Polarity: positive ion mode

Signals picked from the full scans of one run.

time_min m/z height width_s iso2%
0.30 275.987 6.3e3 2 -
0.30 292.978 2.3e3 11 -
0.30 204.047 1.0e4 2 -
0.30 274.968 8.4e3 2 -
0.30 262.010 8.1e3 2 -
0.30 145.006 6.8e3 1 -
0.30 216.953 5.1e3 2 -
0.30 126.998 3.8e3 1 -
0.30 318.031 3.4e3 1 -
0.30 334.010 2.3e3 3 -
0.31 146.030 1.9e4 2 -
0.31 169.046 1.9e4 1 13
0.31 151.036 1.2e4 2 13
0.31 198.942 1.2e4 2 -
0.31 82.014 1.1e4 2 -
0.31 239.969 1.1e4 3 -
0.31 261.014 1.0e4 2 -
0.31 302.039 9.8e3 1 -
0.31 124.041 7.1e3 2 -
0.31 100.548 6.9e3 2 -
0.31 225.991 6.6e3 1 -
0.31 125.038 6.5e3 2 -
0.31 245.237 6.3e3 2 -
0.31 341.104 5.2e3 2 -
0.31 186.036 4.6e3 2 -
0.31 300.079 3.6e3 1 -
0.31 177.571 3.4e3 2 -
0.31 323.094 3.3e3 2 -
0.31 168.566 3.2e3 2 -
0.31 164.066 2.6e3 2 -
0.31 168.026 2.3e3 2 -
0.31 223.990 1.7e4 2 -
0.31 342.101 7.1e3 1 -
0.32 84.080 1.6e4 1 -
0.32 188.176 7.0e3 2 -
0.32 298.189 3.3e3 2 -
0.32 459.105 1.2e4 1 -
0.32 236.907 9.8e3 1 -
0.32 337.009 9.3e3 1 -
0.32 556.949 9.1e3 1 -
